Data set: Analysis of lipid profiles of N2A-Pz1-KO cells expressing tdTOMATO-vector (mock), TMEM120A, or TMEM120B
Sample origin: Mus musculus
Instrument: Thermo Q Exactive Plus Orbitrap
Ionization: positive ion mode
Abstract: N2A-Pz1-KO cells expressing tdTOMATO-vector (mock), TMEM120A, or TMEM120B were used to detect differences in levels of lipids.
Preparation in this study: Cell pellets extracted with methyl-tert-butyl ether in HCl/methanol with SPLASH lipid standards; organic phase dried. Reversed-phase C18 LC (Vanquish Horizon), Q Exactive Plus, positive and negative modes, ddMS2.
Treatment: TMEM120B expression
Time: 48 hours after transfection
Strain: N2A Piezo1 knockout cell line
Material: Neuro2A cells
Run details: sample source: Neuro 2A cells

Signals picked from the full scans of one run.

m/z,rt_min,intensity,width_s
908.8550,17.25,9.1e4,4
697.5887,17.26,2.0e5,9
958.8773,17.26,1.7e5,15
967.8714,17.26,1.0e5,16
915.7756,17.26,1.0e5,17
910.8206,17.27,6.2e5,23
659.5727,17.27,3.2e5,9
661.6615,17.27,8.6e4,7
940.8519,17.28,3.2e5,18
935.8024,17.28,2.5e5,12
424.4011,17.28,8.6e4,6
706.6487,17.28,8.3e4,21
720.6646,17.28,1.8e5,11
911.8240,17.29,4.4e5,22
656.6239,17.29,1.5e5,9
694.6385,17.30,2.0e5,7
840.8249,17.30,1.7e5,9
381.3508,17.30,1.2e5,12
565.5548,17.31,6.4e5,12
551.5028,17.31,2.1e5,12
423.3977,17.31,2.1e5,10
523.4715,17.31,9.5e4,12
966.8676,17.32,1.4e5,16
959.8820,17.32,1.1e5,11
886.8208,17.33,6.2e5,17
936.8362,17.33,4.2e5,11
509.4922,17.33,3.8e5,14
866.8161,17.33,3.1e5,16
874.8209,17.33,1.5e5,15
923.7633,17.34,8.1e4,6
892.8316,17.35,5.3e5,15
795.7703,17.35,1.8e5,9
510.4956,17.35,1.3e5,11
878.8505,17.35,1.2e5,17
875.8239,17.35,9.3e4,15
552.5062,17.35,8.5e4,12
440.2787,17.36,9.6e4,32
865.8391,17.38,7.7e5,11
893.8349,17.38,3.4e5,13
565.5456,17.39,9.5e4,10
844.7702,17.39,8.0e4,12
956.8625,17.40,3.6e5,15
591.5704,17.40,3.2e5,14
409.3822,17.40,1.1e5,18
918.8470,17.40,4.6e5,13
577.5183,17.40,2.1e5,13
564.5424,17.42,6.1e5,12
890.8493,17.42,5.9e5,17
472.4354,17.42,2.0e5,174
535.5079,17.42,1.5e5,11
847.8006,17.42,8.6e4,6
912.8366,17.43,7.4e5,13
647.5728,17.43,5.7e5,12
944.8624,17.43,1.9e5,12
918.8820,17.43,1.1e5,12
492.4041,17.44,3.6e5,284
845.7943,17.44,3.2e5,11
1010.8937,17.44,8.5e4,7
946.9145,17.45,7.4e5,12
932.8986,17.45,7.2e5,12
891.8559,17.45,3.9e5,12
917.7918,17.45,1.1e5,12
589.5547,17.46,2.4e5,12
516.4263,17.46,1.3e5,38
502.4103,17.46,1.2e5,154
506.4200,17.47,2.5e5,412
846.7974,17.47,2.4e5,10
644.6240,17.47,1.4e5,9
486.3550,17.47,1.2e5,348
455.3869,17.47,1.1e5,71
923.9086,17.47,8.9e4,15
682.6374,17.47,3.1e5,13
648.5760,17.47,2.7e5,15
501.4078,17.47,1.9e5,244
625.9676,17.47,1.8e5,449
479.3921,17.47,9.4e4,285
488.3946,17.47,8.5e4,130
678.6865,17.48,5.7e5,11
1026.9940,17.48,4.2e5,10
520.4355,17.48,2.7e5,215
515.4236,17.48,2.2e5,241
658.6507,17.48,2.2e5,9
458.4197,17.48,2.0e5,274
397.3823,17.48,1.9e5,16
493.4074,17.48,1.2e5,209
534.4512,17.48,1.1e5,198
369.1235,17.48,9.7e4,7
332.3304,17.48,8.0e4,85
401.3767,17.49,1.6e5,10
529.4392,17.49,1.6e5,32
301.2883,17.49,1.5e5,9
487.3920,17.49,1.1e5,50
330.3360,17.49,9.6e4,24
673.6644,17.49,8.9e4,9
386.3770,17.50,3.0e5,13
371.3651,17.50,2.9e5,14
544.4567,17.50,1.0e5,20
938.8519,17.51,4.3e5,23
1027.9974,17.51,3.8e5,10
313.2882,17.51,3.3e5,12
463.3452,17.51,2.8e5,177
885.7866,17.51,2.4e5,12
444.2738,17.51,2.4e5,44
958.9139,17.51,1.5e5,9
950.9093,17.52,2.9e5,10
380.2790,17.52,2.1e5,417
429.4084,17.52,2.0e5,13
548.4667,17.52,1.3e5,54
369.5771,17.52,1.2e5,10
690.6956,17.52,1.2e5,14
687.6764,17.52,9.1e4,13
745.7549,17.52,8.8e4,8
964.9250,17.53,3.4e5,9
1019.9499,17.53,2.4e5,10
972.9304,17.53,1.4e5,12
1021.9567,17.53,9.3e4,10
649.5793,17.53,8.9e4,12
652.6101,17.53,8.5e4,6
824.8052,17.53,5.8e5,10
521.4387,17.53,1.4e5,17
530.4414,17.53,1.3e5,62
507.4231,17.53,1.1e5,4
366.2635,17.54,2.3e5,434
597.0139,17.54,1.0e5,22
478.3886,17.55,3.1e5,417
883.8407,17.55,1.9e5,12
894.7949,17.55,1.8e5,17
1029.0009,17.55,1.6e5,9
945.8658,17.55,1.4e5,11
387.3801,17.55,1.3e5,7
490.3368,17.55,8.6e4,77
976.9249,17.56,3.8e5,10
990.9407,17.56,3.8e5,10
449.3296,17.56,2.8e5,272
1020.9533,17.56,2.1e5,9
679.6254,17.56,1.9e5,11
982.8780,17.56,9.4e4,14
469.4025,17.56,9.4e4,16
567.9126,17.56,8.6e4,14
551.5389,17.56,7.9e4,13
696.6644,17.57,6.3e5,15
851.8242,17.57,6.1e5,12
430.2582,17.57,2.4e5,261
689.6922,17.57,1.9e5,16
651.6065,17.57,1.7e5,3
826.8120,17.57,1.0e5,10
537.8785,17.59,3.0e5,356
893.7917,17.59,2.6e5,17
1002.9406,17.59,2.2e5,10
675.5954,17.59,2.2e5,12
597.9359,17.60,3.0e5,382
909.8564,17.60,2.8e5,11
855.7759,17.60,1.2e5,9
911.8022,17.60,5.1e5,11
697.6675,17.60,3.3e5,15
1017.9596,17.60,2.0e5,9
674.5916,17.61,7.4e5,17
961.8959,17.62,1.5e5,11
856.7774,17.62,1.1e5,7
881.7917,17.62,9.1e4,10
1016.9565,17.63,2.1e5,10
1003.9441,17.63,1.8e5,11
877.8398,17.64,4.3e5,12
938.8213,17.64,2.5e5,11
968.8833,17.64,2.1e5,16
694.6484,17.65,5.4e5,12
876.8363,17.66,6.1e5,13
937.8178,17.66,4.3e5,11
963.8332,17.66,1.3e5,12
939.8250,17.66,1.1e5,11
402.2269,17.66,1.0e5,127
536.9570,17.67,1.5e5,431
919.8073,17.67,9.1e4,10
914.8521,17.68,5.8e5,16
384.3700,17.69,1.0e5,15
969.8869,17.70,1.3e5,15
656.6331,17.71,1.2e5,11
895.8504,17.72,1.2e5,17
383.3664,17.72,3.6e5,12
661.5887,17.72,1.3e5,10
682.6497,17.73,2.7e5,11
902.8519,17.73,1.5e5,16
510.4957,17.73,8.0e4,11
984.8934,17.74,1.8e5,15
965.8704,17.74,1.1e5,9
868.8566,17.75,1.7e5,11
538.5269,17.77,3.1e5,13
551.5028,17.77,1.3e5,10
593.5863,17.78,2.3e5,12
894.8471,17.78,1.8e5,19
920.8629,17.79,2.8e5,15
823.8020,17.79,1.5e5,11
964.8671,17.79,1.1e5,13
537.5235,17.80,7.7e5,14
949.9335,17.80,7.2e5,12
509.4922,17.80,1.9e5,12
594.5896,17.80,9.4e4,12
592.5736,17.81,3.7e5,12
847.8100,17.82,7.4e5,11
921.8661,17.82,1.7e5,16
